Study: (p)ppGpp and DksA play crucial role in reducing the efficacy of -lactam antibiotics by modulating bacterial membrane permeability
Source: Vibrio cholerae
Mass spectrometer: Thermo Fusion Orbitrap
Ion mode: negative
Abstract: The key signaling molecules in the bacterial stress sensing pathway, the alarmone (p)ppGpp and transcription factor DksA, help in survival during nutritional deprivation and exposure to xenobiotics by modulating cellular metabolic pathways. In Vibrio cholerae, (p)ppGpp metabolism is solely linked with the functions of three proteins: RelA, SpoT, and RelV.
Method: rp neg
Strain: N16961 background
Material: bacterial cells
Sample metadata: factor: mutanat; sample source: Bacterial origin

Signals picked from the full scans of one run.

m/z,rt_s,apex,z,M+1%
557.023,584,2.4e4,-,-
559.001,584,2.3e4,-,-
557.005,584,2.3e4,-,-
477.017,584,2.3e4,-,-
613.012,584,2.0e4,-,-
576.992,584,1.9e4,-,-
588.992,584,1.9e4,-,-
729.018,584,1.8e4,-,-
462.982,584,1.8e4,-,-
571.038,584,1.7e4,-,-
677.025,584,1.7e4,-,-
539.033,584,1.7e4,-,-
691.021,584,1.7e4,-,-
673.031,584,1.6e4,-,-
644.999,584,1.6e4,-,-
483.025,584,1.6e4,-,-
160.842,584,1.5e4,-,-
536.981,584,1.5e4,-,-
618.984,584,1.4e4,-,-
623.033,584,1.4e4,-,-
625.049,584,1.4e4,-,-
727.039,584,1.4e4,-,-
555.027,584,1.4e4,-,-
527.031,584,1.4e4,-,-
641.005,584,1.3e4,-,-
747.045,584,1.3e4,-,-
487.000,586,3.5e4,-,-
449.003,586,3.3e4,-,-
564.992,586,2.9e4,-,-
422.988,586,2.5e4,-,-
679.057,586,2.5e4,-,-
446.988,586,2.4e4,-,-
595.039,586,2.4e4,-,-
494.989,586,2.1e4,-,-
699.008,586,1.8e4,-,-
639.007,586,1.5e4,-,-
402.981,586,1.5e4,-,-
529.011,588,3.5e4,-,-
649.011,588,3.2e4,-,-
613.029,588,3.2e4,-,-
551.013,588,3.0e4,-,-
434.987,588,2.9e4,-,-
533.022,588,2.8e4,-,-
523.304,588,2.7e4,-,-
558.983,588,2.7e4,-,-
715.039,588,2.6e4,-,-
489.016,588,2.4e4,-,-
571.002,588,2.4e4,-,-
526.995,588,2.4e4,-,-
501.016,588,2.4e4,-,-
575.014,588,2.3e4,-,-
607.021,588,2.3e4,-,-
539.014,588,2.3e4,-,-
521.023,588,2.1e4,-,-
751.020,588,2.0e4,-,-
608.999,588,1.9e4,-,-
500.979,588,1.8e4,-,-
544.986,588,1.8e4,-,-
575.033,588,1.8e4,-,-
574.995,588,1.7e4,-,-
641.024,588,1.7e4,-,-
582.983,588,1.6e4,-,-
162.839,588,1.6e4,-,-
657.036,588,1.5e4,-,-
459.327,588,1.4e4,-,-
631.039,588,1.4e4,-,-
709.012,588,1.3e4,-,-
364.984,588,1.3e4,-,-
579.008,590,3.6e4,-,-
511.001,590,3.4e4,-,-
596.998,590,3.3e4,-,-
475.000,590,3.2e4,-,-
514.995,590,3.0e4,-,-
665.005,590,3.0e4,-,-
824.468,590,3.0e4,1,61
552.992,590,2.9e4,-,-
520.986,590,2.7e4,-,-
611.014,590,2.5e4,-,-
532.986,590,2.5e4,-,-
609.018,590,2.3e4,-,-
617.024,590,2.3e4,-,-
733.029,590,2.3e4,-,-
695.032,590,2.3e4,-,-
506.989,590,2.3e4,-,-
643.020,590,2.2e4,-,-
602.989,590,2.1e4,-,-
620.999,590,2.1e4,-,-
593.005,590,2.1e4,-,-
599.033,590,2.1e4,-,-
719.014,590,2.0e4,-,-
659.015,590,2.0e4,-,-
639.027,590,2.0e4,-,-
556.987,590,1.8e4,-,-
649.030,590,1.7e4,-,-
672.992,590,1.6e4,-,-
773.471,590,1.6e4,-,-
640.987,590,1.5e4,-,-
643.002,590,1.4e4,-,-
643.075,590,1.3e4,-,-
687.008,592,3.2e4,-,-
507.007,592,3.1e4,-,-
410.987,592,3.1e4,-,-
548.998,592,2.7e4,-,-
519.007,592,2.7e4,-,-
541.011,592,2.6e4,-,-
553.011,592,2.6e4,-,-
512.998,592,2.5e4,-,-
583.019,592,2.1e4,-,-
667.002,592,1.9e4,-,-
516.993,592,1.9e4,-,-
646.995,592,1.7e4,-,-
565.028,592,1.7e4,-,-
621.036,592,1.6e4,-,-
603.025,592,1.6e4,-,-
709.048,592,1.3e4,-,-
538.977,592,1.2e4,-,-
531.008,593,3.5e4,-,-
249.153,593,3.5e4,-,-
378.981,593,2.8e4,-,-
571.019,593,2.7e4,-,-
634.995,593,2.5e4,-,-
353.216,593,2.5e4,-,-
492.992,593,2.2e4,-,-
581.005,593,2.1e4,-,-
488.980,593,2.0e4,-,-
358.975,593,1.9e4,-,-
625.011,593,1.9e4,-,-
621.016,593,1.9e4,-,-
765.036,593,1.5e4,-,-
543.007,595,2.8e4,-,-
589.010,595,2.3e4,-,-
560.998,595,2.2e4,-,-
601.010,595,2.0e4,-,-
545.024,595,1.9e4,-,-
448.984,595,1.8e4,-,-
703.512,595,1.7e4,-,-
496.985,595,1.5e4,-,-
452.978,595,1.5e4,-,-
512.979,595,1.3e4,-,-
504.991,597,2.8e4,-,-
653.042,597,1.5e4,-,-
693.017,597,1.5e4,-,-
633.017,597,1.4e4,-,-
663.009,597,1.4e4,-,-
635.052,597,1.3e4,-,-
524.980,597,1.3e4,-,-
615.026,597,1.2e4,-,-
799.454,597,1.1e4,-,-
671.014,597,1.1e4,-,-
536.998,599,2.5e4,-,-
614.989,599,2.0e4,-,-
586.995,599,1.8e4,-,-
731.014,599,1.6e4,-,-
440.978,599,1.4e4,-,-
546.982,599,1.3e4,-,-
665.023,599,1.2e4,-,-
594.983,599,1.1e4,-,-
855.463,600,3.0e4,1,59
472.984,600,2.7e4,-,-
563.015,600,2.5e4,-,-
524.998,600,2.5e4,-,-
484.985,600,2.4e4,-,-
918.470,600,1.7e4,-,-
566.988,600,1.6e4,-,-
737.004,600,1.2e4,-,-
711.008,600,1.2e4,-,-
569.004,602,2.7e4,-,-
607.001,602,1.8e4,-,-
671.033,602,1.5e4,-,-
679.001,602,1.5e4,-,-
522.982,602,1.4e4,-,-
667.020,602,1.3e4,-,-
881.478,602,1.2e4,-,-
783.026,602,1.1e4,-,-
502.975,602,1.0e4,-,-
772.467,604,2.2e4,-,-
542.989,604,1.9e4,-,-
799.486,604,1.7e4,-,-
598.995,604,1.6e4,-,-
624.991,604,9.7e3,-,-
702.508,606,3.5e4,-,-
718.541,606,3.2e4,-,-
509.289,606,2.3e4,-,-
815.507,606,1.5e4,-,-
428.978,606,1.5e4,-,-
554.988,606,1.5e4,-,-
777.447,606,1.2e4,-,-
490.975,606,1.0e4,-,-
657.451,608,2.8e4,1,44
851.486,608,2.4e4,-,-
377.273,608,1.8e4,-,-
269.212,609,2.5e4,-,-
619.001,609,1.6e4,-,-
801.018,609,1.2e4,-,-
483.273,611,2.9e4,-,-
632.430,611,2.9e4,-,-
777.504,611,2.1e4,-,-
730.540,611,1.3e4,-,-
307.138,611,1.3e4,-,-
707.014,611,1.2e4,-,-
